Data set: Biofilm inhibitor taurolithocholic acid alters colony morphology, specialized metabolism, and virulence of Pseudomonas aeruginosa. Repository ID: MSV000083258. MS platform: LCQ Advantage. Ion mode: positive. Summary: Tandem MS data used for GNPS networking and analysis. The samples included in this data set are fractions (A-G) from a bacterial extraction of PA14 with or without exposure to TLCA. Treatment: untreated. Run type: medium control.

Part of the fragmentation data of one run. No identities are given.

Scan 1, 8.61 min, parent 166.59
* 104.79 -> 49
* 106.70 -> 12
* 108.72 -> 7
* 119.79 -> 22
* 120.51 -> 46
* 124.82 -> 25
* 133.72 -> 37
* 134.65 -> 53
* 137.77 -> 5
* 139.04 -> 7
* 146.76 -> 6
* 147.60 -> 17
* 148.78 -> 100
* 151.30 -> 33
* 152.44 -> 87
* 166.24 -> 43

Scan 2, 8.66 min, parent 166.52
* 92.94 -> 7
* 96.71 -> 5
* 104.77 -> 23
* 106.76 -> 17
* 108.62 -> 7
* 120.35 -> 13
* 122.87 -> 10
* 133.45 -> 19
* 134.61 -> 31
* 136.99 -> 5
* 138.90 -> 6
* 148.65 -> 100
* 151.51 -> 9
* 152.35 -> 30
* 166.53 -> 40

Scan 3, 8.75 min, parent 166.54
* 86.37 -> 5
* 89.63 -> 17
* 104.72 -> 43
* 106.67 -> 50
* 119.93 -> 12
* 120.78 -> 8
* 121.55 -> 6
* 122.64 -> 4
* 134.57 -> 59
* 140.69 -> 5
* 148.70 -> 100
* 150.46 -> 5
* 151.66 -> 12
* 152.59 -> 70
* 166.89 -> 4

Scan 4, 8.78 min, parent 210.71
* 94.60 -> 16
* 104.77 -> 5
* 122.63 -> 5
* 126.84 -> 11
* 140.60 -> 5
* 148.80 -> 100
* 153.00 -> 26
* 164.31 -> 19
* 166.72 -> 59
* 174.62 -> 7
* 177.47 -> 13
* 178.65 -> 17
* 182.75 -> 4
* 191.45 -> 9
* 192.65 -> 30
* 196.40 -> 11
* 199.30 -> 11
* 211.06 -> 30

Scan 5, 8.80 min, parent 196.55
* 71.84 -> 3
* 113.06 -> 10
* 125.97 -> 9
* 140.57 -> 8
* 163.54 -> 100
* 164.89 -> 5
* 168.56 -> 5
* 178.52 -> 15
* 181.26 -> 57
* 182.51 -> 12

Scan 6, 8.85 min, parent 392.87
* 112.58 -> 6
* 148.82 -> 80
* 149.85 -> 34
* 163.61 -> 3
* 166.64 -> 42
* 167.58 -> 12
* 168.69 -> 5
* 184.93 -> 3
* 259.67 -> 4
* 260.53 -> 15
* 261.38 -> 18
* 278.76 -> 36
* 279.66 -> 100

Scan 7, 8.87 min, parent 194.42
* 152.82 -> 5
* 160.99 -> 9
* 161.66 -> 67
* 166.94 -> 8
* 176.57 -> 7
* 178.00 -> 4
* 178.84 -> 7
* 179.49 -> 100
* 180.37 -> 6

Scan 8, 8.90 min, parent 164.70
* 88.68 -> 11
* 89.58 -> 10
* 104.72 -> 31
* 107.87 -> 12
* 117.66 -> 8
* 120.68 -> 9
* 122.69 -> 6
* 131.59 -> 30
* 132.51 -> 100
* 133.53 -> 52
* 135.38 -> 10
* 136.85 -> 10
* 146.66 -> 8
* 148.79 -> 5
* 149.72 -> 27
* 150.46 -> 65
* 164.78 -> 20

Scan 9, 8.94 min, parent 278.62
* 148.77 -> 86
* 152.72 -> 13
* 165.74 -> 15
* 204.54 -> 100
* 216.75 -> 12
* 231.67 -> 18
* 240.40 -> 6
* 245.58 -> 18
* 249.77 -> 46
* 256.04 -> 14
* 264.33 -> 6
* 268.21 -> 8
* 278.47 -> 17

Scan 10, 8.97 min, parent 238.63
* 122.86 -> 6
* 162.76 -> 100
* 191.49 -> 11
* 192.74 -> 14
* 202.95 -> 6
* 206.59 -> 7
* 209.63 -> 6
* 218.32 -> 7
* 224.40 -> 12
* 238.76 -> 25

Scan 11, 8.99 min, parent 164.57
* 84.66 -> 6
* 103.25 -> 9
* 104.61 -> 29
* 107.50 -> 4
* 117.53 -> 35
* 118.87 -> 10
* 120.61 -> 15
* 131.62 -> 21
* 132.64 -> 26
* 133.66 -> 67
* 138.81 -> 9
* 145.75 -> 11
* 146.69 -> 13
* 148.86 -> 15
* 149.62 -> 100
* 150.71 -> 11

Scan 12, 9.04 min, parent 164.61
* 88.54 -> 12
* 103.61 -> 4
* 104.82 -> 24
* 107.46 -> 5
* 117.46 -> 10
* 118.36 -> 14
* 120.60 -> 40
* 121.28 -> 12
* 131.58 -> 48
* 132.68 -> 100
* 133.50 -> 66
* 138.44 -> 6
* 146.48 -> 19
* 149.55 -> 100
* 150.63 -> 85
* 164.96 -> 26

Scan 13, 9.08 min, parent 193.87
* 72.63 -> 6
* 76.33 -> 3
* 130.23 -> 10
* 141.85 -> 4
* 159.47 -> 8
* 161.63 -> 83
* 176.67 -> 12
* 179.51 -> 100
* 193.70 -> 4

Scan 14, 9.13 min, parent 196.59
* 85.60 -> 3
* 94.86 -> 4
* 112.80 -> 4
* 154.76 -> 3
* 162.80 -> 6
* 163.58 -> 100
* 164.73 -> 7
* 180.55 -> 8
* 181.44 -> 22
* 182.45 -> 10
* 196.82 -> 8

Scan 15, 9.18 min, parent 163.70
* 54.99 -> 8
* 88.72 -> 18
* 104.74 -> 17
* 106.59 -> 57
* 117.29 -> 8
* 118.58 -> 19
* 119.56 -> 21
* 126.79 -> 10
* 130.63 -> 27
* 131.46 -> 47
* 132.48 -> 11
* 133.57 -> 50
* 134.62 -> 9
* 145.56 -> 16
* 148.59 -> 8
* 149.58 -> 100
* 163.85 -> 25

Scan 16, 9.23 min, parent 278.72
* 108.89 -> 9
* 148.17 -> 6
* 148.85 -> 63
* 166.77 -> 12
* 181.06 -> 4
* 204.47 -> 100
* 217.76 -> 4
* 234.28 -> 3
* 260.77 -> 20
* 263.42 -> 9

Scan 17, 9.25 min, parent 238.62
* 134.57 -> 10
* 147.83 -> 4
* 149.91 -> 7
* 152.62 -> 5
* 162.82 -> 100
* 166.81 -> 8
* 202.68 -> 3
* 206.39 -> 18
* 219.93 -> 14
* 220.84 -> 9
* 223.56 -> 15
* 224.65 -> 14
* 230.80 -> 28

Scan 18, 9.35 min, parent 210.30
* 86.44 -> 8
* 104.72 -> 8
* 146.69 -> 8
* 149.14 -> 12
* 165.19 -> 55
* 166.76 -> 15
* 168.45 -> 7
* 177.57 -> 100
* 181.56 -> 19
* 183.22 -> 49
* 185.77 -> 15
* 192.25 -> 34
* 193.01 -> 37
* 195.31 -> 95
* 196.22 -> 21
* 197.74 -> 7
* 210.59 -> 13

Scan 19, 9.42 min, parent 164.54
* 59.73 -> 7
* 100.74 -> 8
* 104.70 -> 11
* 108.64 -> 10
* 117.14 -> 8
* 119.63 -> 28
* 120.57 -> 28
* 131.64 -> 51
* 132.68 -> 43
* 133.55 -> 28
* 134.58 -> 12
* 136.60 -> 15
* 138.41 -> 3
* 145.72 -> 11
* 146.81 -> 13
* 149.53 -> 44
* 150.48 -> 100
* 164.83 -> 11

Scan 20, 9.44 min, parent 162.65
* 88.49 -> 27
* 103.56 -> 7
* 104.24 -> 4
* 106.54 -> 86
* 117.69 -> 18
* 118.86 -> 39
* 130.62 -> 19
* 131.94 -> 14
* 134.18 -> 3
* 144.81 -> 21
* 148.38 -> 36
* 162.75 -> 100

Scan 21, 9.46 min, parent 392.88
* 113.00 -> 4
* 148.88 -> 100
* 149.86 -> 55
* 150.95 -> 3
* 162.92 -> 3
* 166.64 -> 70
* 167.76 -> 20
* 168.75 -> 5
* 248.66 -> 6
* 260.32 -> 28
* 261.27 -> 33
* 278.61 -> 80
* 279.64 -> 91
* 280.69 -> 8

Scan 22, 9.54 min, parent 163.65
* 88.39 -> 10
* 100.68 -> 10
* 104.61 -> 21
* 106.48 -> 92
* 107.66 -> 6
* 116.78 -> 5
* 117.72 -> 29
* 118.60 -> 28
* 119.54 -> 5
* 130.54 -> 59
* 131.55 -> 65
* 133.51 -> 100
* 144.68 -> 4
* 148.55 -> 31
* 149.55 -> 68

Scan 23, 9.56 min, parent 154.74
* 94.98 -> 19
* 98.69 -> 7
* 102.23 -> 39
* 108.77 -> 11
* 112.79 -> 30
* 119.01 -> 8
* 126.74 -> 86
* 136.49 -> 100
* 140.55 -> 27
* 154.89 -> 40

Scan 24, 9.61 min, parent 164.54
* 104.87 -> 9
* 107.49 -> 10
* 117.51 -> 22
* 119.78 -> 17
* 120.59 -> 5
* 122.16 -> 4
* 122.83 -> 13
* 127.96 -> 4
* 131.57 -> 100
* 132.72 -> 90
* 133.57 -> 26
* 146.67 -> 31
* 149.53 -> 72
* 150.45 -> 70
* 164.73 -> 30

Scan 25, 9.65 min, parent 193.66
* 120.51 -> 4
* 123.88 -> 4
* 146.71 -> 10
* 148.92 -> 5
* 150.90 -> 5
* 160.75 -> 17
* 161.65 -> 49
* 164.31 -> 18
* 174.73 -> 6
* 175.55 -> 3
* 179.45 -> 100
* 190.49 -> 9

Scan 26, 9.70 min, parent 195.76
* 162.67 -> 7
* 163.53 -> 100
* 176.83 -> 5
* 181.39 -> 34
* 195.87 -> 4

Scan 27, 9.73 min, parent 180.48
* 84.16 -> 7
* 104.84 -> 6
* 122.91 -> 23
* 134.36 -> 12
* 137.71 -> 7
* 146.18 -> 7
* 147.76 -> 14
* 148.64 -> 25
* 149.36 -> 4
* 150.57 -> 3
* 152.33 -> 9
* 162.73 -> 100
* 165.28 -> 14
* 166.51 -> 3
* 178.63 -> 7
* 180.80 -> 18

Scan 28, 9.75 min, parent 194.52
* 59.72 -> 11
* 69.85 -> 6
* 105.82 -> 5
* 118.95 -> 14
* 132.74 -> 7
* 148.11 -> 10
* 149.66 -> 7
* 161.59 -> 100
* 166.68 -> 5
* 176.50 -> 16
* 179.50 -> 94
* 192.24 -> 5

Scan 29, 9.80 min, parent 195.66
* 162.74 -> 14
* 163.64 -> 100
* 176.84 -> 3
* 181.29 -> 27
* 195.62 -> 8

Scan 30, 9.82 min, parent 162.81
* 72.77 -> 12
* 94.61 -> 12
* 104.74 -> 23
* 106.64 -> 46
* 116.69 -> 20
* 117.50 -> 5
* 118.75 -> 11
* 119.70 -> 13
* 120.42 -> 5
* 130.72 -> 15
* 134.74 -> 29
* 135.82 -> 13
* 136.53 -> 4
* 144.82 -> 16
* 147.29 -> 12
* 148.45 -> 31
* 150.24 -> 6
* 162.84 -> 100

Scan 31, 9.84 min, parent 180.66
* 82.80 -> 4
* 92.78 -> 12
* 104.60 -> 21
* 120.69 -> 4
* 122.72 -> 13
* 132.75 -> 6
* 148.52 -> 28
* 150.91 -> 4
* 152.63 -> 9
* 162.70 -> 100
* 163.75 -> 7
* 165.57 -> 7
* 166.31 -> 4
* 180.65 -> 27

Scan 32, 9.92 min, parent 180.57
* 70.96 -> 7
* 94.87 -> 8
* 98.66 -> 21
* 104.68 -> 14
* 131.66 -> 5
* 134.76 -> 13
* 138.81 -> 7
* 144.62 -> 6
* 148.65 -> 54
* 153.08 -> 5
* 162.63 -> 100
* 165.20 -> 34
* 166.50 -> 28
* 178.59 -> 9
* 180.93 -> 56

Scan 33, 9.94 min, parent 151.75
* 72.71 -> 12
* 106.34 -> 10
* 106.98 -> 12
* 122.85 -> 33
* 132.93 -> 12
* 134.66 -> 100
* 151.98 -> 6

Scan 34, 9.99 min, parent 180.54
* 96.79 -> 5
* 122.78 -> 24
* 134.77 -> 3
* 147.62 -> 4
* 148.76 -> 23
* 149.63 -> 5
* 151.30 -> 14
* 152.83 -> 8
* 162.66 -> 100
* 163.69 -> 4
* 165.36 -> 12
* 180.92 -> 16

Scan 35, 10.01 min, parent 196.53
* 112.81 -> 5
* 120.93 -> 3
* 162.48 -> 4
* 163.57 -> 100
* 164.55 -> 8
* 168.65 -> 7
* 177.48 -> 7
* 178.56 -> 11
* 181.20 -> 52
* 182.03 -> 6

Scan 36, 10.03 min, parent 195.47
* 56.56 -> 4
* 132.90 -> 9
* 150.43 -> 8
* 160.14 -> 7
* 161.72 -> 6
* 162.75 -> 100
* 163.73 -> 12
* 166.69 -> 11
* 178.70 -> 5
* 179.92 -> 10
* 180.53 -> 21
* 186.80 -> 9

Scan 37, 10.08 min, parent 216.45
* 85.23 -> 41
* 95.57 -> 11
* 110.74 -> 4
* 119.00 -> 15
* 127.43 -> 19
* 142.84 -> 6
* 169.57 -> 13
* 172.86 -> 10
* 179.16 -> 9
* 180.42 -> 13
* 183.62 -> 30
* 184.52 -> 8
* 197.68 -> 8
* 198.73 -> 100
* 202.61 -> 46
* 204.73 -> 16

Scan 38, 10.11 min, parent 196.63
* 88.63 -> 3
* 122.74 -> 3
* 150.60 -> 5
* 154.77 -> 4
* 163.55 -> 100
* 164.69 -> 9
* 168.90 -> 4
* 170.91 -> 4
* 173.70 -> 4
* 177.93 -> 13
* 180.00 -> 6
* 181.40 -> 47
* 182.51 -> 6
* 196.43 -> 11

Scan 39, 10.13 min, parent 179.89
* 104.63 -> 28
* 105.73 -> 6
* 146.66 -> 10
* 147.40 -> 20
* 149.55 -> 55
* 160.41 -> 13
* 161.38 -> 33
* 162.62 -> 100
* 165.67 -> 24
* 169.08 -> 15

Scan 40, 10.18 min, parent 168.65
* 106.79 -> 39
* 108.86 -> 18
* 122.37 -> 14
* 126.43 -> 7
* 136.81 -> 6
* 148.85 -> 11
* 150.07 -> 21
* 150.75 -> 100
* 152.26 -> 16
* 154.35 -> 17
* 168.76 -> 4

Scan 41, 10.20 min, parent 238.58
* 88.74 -> 4
* 116.73 -> 4
* 150.30 -> 16
* 162.78 -> 100
* 182.89 -> 9
* 191.79 -> 5
* 220.33 -> 13
* 224.49 -> 15
* 238.81 -> 17

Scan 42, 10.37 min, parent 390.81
* 112.42 -> 4
* 148.89 -> 100
* 166.67 -> 49
* 260.39 -> 18
* 278.60 -> 65

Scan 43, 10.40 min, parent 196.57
* 160.69 -> 5
* 163.53 -> 100
* 164.47 -> 18
* 178.40 -> 4
* 181.41 -> 45
* 182.35 -> 6

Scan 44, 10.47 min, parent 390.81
* 112.40 -> 4
* 148.85 -> 100
* 166.67 -> 48
* 259.56 -> 5
* 260.45 -> 19
* 277.91 -> 5
* 278.65 -> 57

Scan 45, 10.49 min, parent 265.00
* 126.57 -> 18
* 163.02 -> 61
* 188.72 -> 31
* 220.42 -> 63
* 226.82 -> 89
* 232.59 -> 69
* 241.34 -> 53
* 250.29 -> 100

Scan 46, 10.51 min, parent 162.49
* 88.57 -> 20
* 100.51 -> 13
* 104.60 -> 21
* 106.62 -> 38
* 115.60 -> 3
* 116.73 -> 26
* 118.74 -> 15
* 127.61 -> 13
* 130.54 -> 44
* 131.91 -> 5
* 134.46 -> 24
* 135.44 -> 7
* 136.36 -> 7
* 143.36 -> 3
* 144.41 -> 38
* 162.85 -> 100

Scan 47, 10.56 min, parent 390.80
* 112.48 -> 4
* 148.90 -> 100
* 166.64 -> 53
* 259.47 -> 4
* 260.41 -> 13
* 278.67 -> 67

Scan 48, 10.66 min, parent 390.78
* 112.36 -> 4
* 148.86 -> 100
* 166.63 -> 59
* 259.55 -> 3
* 260.33 -> 19
* 278.00 -> 8
* 278.68 -> 60

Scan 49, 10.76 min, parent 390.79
* 112.60 -> 3
* 148.88 -> 100
* 166.67 -> 44
* 260.31 -> 25
* 278.64 -> 93

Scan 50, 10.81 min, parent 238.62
* 88.31 -> 6
* 122.80 -> 3
* 162.81 -> 100
* 176.85 -> 14
* 194.69 -> 8
* 200.20 -> 7
* 202.75 -> 8
* 205.52 -> 8
* 220.58 -> 35
* 223.54 -> 10
* 238.75 -> 24

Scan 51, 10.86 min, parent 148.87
* 72.82 -> 12
* 104.58 -> 5
* 116.46 -> 100
* 120.78 -> 28
* 130.64 -> 14
* 134.49 -> 25
* 148.96 -> 28

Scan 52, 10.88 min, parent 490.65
* 163.68 -> 9
* 175.72 -> 6
* 262.75 -> 29
* 266.74 -> 42
* 344.61 -> 9
* 377.53 -> 29
* 378.57 -> 100
* 396.24 -> 5
* 400.52 -> 6
* 410.13 -> 4
* 458.19 -> 7
* 472.58 -> 9

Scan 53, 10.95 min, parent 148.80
* 72.62 -> 12
* 101.68 -> 11
* 102.67 -> 5
* 107.24 -> 5
* 116.00 -> 40
* 116.67 -> 100
* 120.72 -> 36
* 122.34 -> 6
* 129.58 -> 8
* 130.69 -> 7
* 134.46 -> 60
* 138.41 -> 7
* 148.90 -> 82

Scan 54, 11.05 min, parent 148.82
* 73.11 -> 3
* 84.96 -> 5
* 102.00 -> 4
* 106.80 -> 5
* 115.96 -> 3
* 116.59 -> 100
* 120.68 -> 11
* 129.82 -> 6
* 130.83 -> 8
* 134.39 -> 18
* 148.67 -> 19

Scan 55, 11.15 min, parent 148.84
* 58.62 -> 9
* 72.73 -> 11
* 84.92 -> 4
* 101.63 -> 5
* 115.23 -> 10
* 116.54 -> 100
* 120.66 -> 12
* 130.69 -> 12
* 134.28 -> 25
* 148.87 -> 56

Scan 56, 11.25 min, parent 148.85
* 71.64 -> 6
* 84.94 -> 4
* 106.54 -> 6
* 113.33 -> 3
* 115.51 -> 10
* 116.56 -> 100
* 119.60 -> 6
* 120.75 -> 9
* 129.59 -> 8
* 130.78 -> 10
* 134.14 -> 59
* 134.84 -> 3
* 148.85 -> 51

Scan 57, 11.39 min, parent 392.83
* 148.13 -> 3
* 148.83 -> 100
* 149.88 -> 42
* 151.01 -> 4
* 165.73 -> 4
* 166.74 -> 51
* 167.61 -> 19
* 260.10 -> 20
* 261.43 -> 24
* 278.07 -> 5
* 278.70 -> 36
* 279.64 -> 83
* 280.59 -> 7
* 383.92 -> 4

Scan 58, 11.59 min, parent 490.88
* 248.59 -> 12
* 262.80 -> 13
* 266.58 -> 89
* 283.74 -> 18
* 378.56 -> 100
* 394.03 -> 10
* 394.64 -> 3
* 395.81 -> 4
* 409.34 -> 4
* 410.10 -> 17
* 427.28 -> 4
* 444.87 -> 5
* 460.30 -> 45
* 472.75 -> 5
* 491.04 -> 24

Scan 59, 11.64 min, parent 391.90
* 112.52 -> 5
* 148.87 -> 100
* 150.05 -> 4
* 166.64 -> 43
* 259.80 -> 13
* 260.50 -> 25
* 277.93 -> 5
* 278.66 -> 90

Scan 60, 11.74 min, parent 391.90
* 112.49 -> 6
* 148.88 -> 100
* 166.62 -> 43
* 259.58 -> 5
* 260.45 -> 35
* 278.65 -> 93
* 279.58 -> 6

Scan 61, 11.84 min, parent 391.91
* 112.65 -> 6
* 148.88 -> 100
* 149.66 -> 4
* 166.59 -> 51
* 259.63 -> 7
* 260.42 -> 33
* 278.64 -> 88
* 279.62 -> 5

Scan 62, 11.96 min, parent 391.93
* 112.47 -> 5
* 148.88 -> 100
* 166.64 -> 49
* 259.87 -> 12
* 260.54 -> 26
* 277.71 -> 3
* 278.64 -> 82
* 279.80 -> 3

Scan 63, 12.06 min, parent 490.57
* 229.12 -> 5
* 248.85 -> 4
* 266.56 -> 63
* 275.86 -> 6
* 284.29 -> 23
* 378.56 -> 100
* 387.64 -> 9
* 391.48 -> 14
* 394.32 -> 8
* 395.29 -> 7
* 396.36 -> 19
* 410.04 -> 20
* 450.88 -> 21
* 465.76 -> 18
* 471.67 -> 8
* 472.39 -> 18
* 473.13 -> 6

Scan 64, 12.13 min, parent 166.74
* 74.66 -> 9
* 104.76 -> 40
* 105.77 -> 14
* 119.93 -> 48
* 120.79 -> 6
* 133.75 -> 4
* 134.61 -> 21
* 136.86 -> 6
* 138.97 -> 12
* 148.72 -> 100
* 151.58 -> 8
* 152.36 -> 67
* 166.89 -> 77

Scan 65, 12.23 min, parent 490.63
* 246.79 -> 7
* 248.20 -> 3
* 266.72 -> 100
* 280.30 -> 8
* 284.02 -> 4
* 334.52 -> 8
* 346.79 -> 6
* 361.69 -> 10
* 376.67 -> 4
* 378.66 -> 76
* 408.66 -> 10
* 419.08 -> 5
* 432.49 -> 6
* 442.90 -> 4
* 453.54 -> 11
* 472.84 -> 18

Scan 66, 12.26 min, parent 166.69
* 104.64 -> 18
* 106.38 -> 7
* 119.85 -> 54
* 120.88 -> 13
* 134.49 -> 60
* 136.60 -> 26
* 146.42 -> 11
* 148.58 -> 100
* 151.94 -> 25
* 152.55 -> 49
* 156.91 -> 3
* 166.69 -> 52

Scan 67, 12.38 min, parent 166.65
* 104.63 -> 31
* 110.53 -> 10
* 119.71 -> 28
* 121.00 -> 9
* 122.88 -> 4
* 132.59 -> 16
* 133.41 -> 9
* 134.64 -> 48
* 139.03 -> 12
* 147.65 -> 12
* 148.72 -> 100
* 150.79 -> 12
* 152.36 -> 46
* 166.73 -> 31

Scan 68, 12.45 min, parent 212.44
* 82.73 -> 100
* 120.82 -> 39
* 121.51 -> 30
* 149.68 -> 41
* 154.62 -> 56
* 166.70 -> 26
* 168.44 -> 38
* 175.83 -> 28
* 176.82 -> 26
* 180.55 -> 62
* 193.87 -> 46
* 194.63 -> 100
* 202.38 -> 5
* 212.68 -> 52

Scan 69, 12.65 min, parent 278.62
* 147.91 -> 21
* 148.85 -> 67
* 160.81 -> 21
* 166.53 -> 41
* 172.71 -> 12
* 204.43 -> 100
* 221.54 -> 23
* 232.54 -> 9
* 233.46 -> 23
* 234.51 -> 4
* 243.45 -> 17
* 261.38 -> 17
* 263.41 -> 51
* 264.67 -> 31
* 269.28 -> 50
* 278.69 -> 9

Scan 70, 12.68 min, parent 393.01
* 112.20 -> 3
* 113.33 -> 3
* 148.80 -> 100
* 149.89 -> 66
* 150.86 -> 7
* 166.68 -> 52
* 167.61 -> 15
* 259.91 -> 14
* 260.77 -> 12
* 261.40 -> 31
* 278.67 -> 47
* 279.66 -> 89
* 280.81 -> 11
* 393.03 -> 4

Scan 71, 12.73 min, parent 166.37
* 84.64 -> 5
* 94.38 -> 6
* 96.37 -> 4
* 104.67 -> 25
* 119.77 -> 32
* 120.76 -> 15
* 122.84 -> 3
* 129.84 -> 6
* 133.60 -> 19
* 134.58 -> 45
* 138.90 -> 13
* 145.01 -> 6
* 148.64 -> 100
* 149.33 -> 7
* 151.60 -> 29
* 152.49 -> 16
* 162.93 -> 6

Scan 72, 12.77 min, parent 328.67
* 176.61 -> 8
* 252.52 -> 11
* 282.93 -> 19
* 293.46 -> 10
* 297.33 -> 12
* 298.87 -> 10
* 300.07 -> 47
* 300.71 -> 58
* 309.86 -> 9
* 314.29 -> 10
* 316.48 -> 3
* 318.06 -> 16
* 328.70 -> 100

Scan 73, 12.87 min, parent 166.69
* 73.80 -> 10
* 92.74 -> 9
* 104.82 -> 64
* 108.60 -> 4
* 119.76 -> 51
* 121.63 -> 10
* 134.01 -> 18
* 134.71 -> 38
* 148.82 -> 100
* 151.37 -> 12
* 152.33 -> 70

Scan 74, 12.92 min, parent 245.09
* 69.72 -> 5
* 70.97 -> 1
* 119.82 -> 13
* 121.00 -> 1
* 168.82 -> 1
* 200.83 -> 1
* 216.71 -> 10
* 217.86 -> 2
* 222.43 -> 1
* 227.79 -> 1
* 229.08 -> 1
* 244.89 -> 100
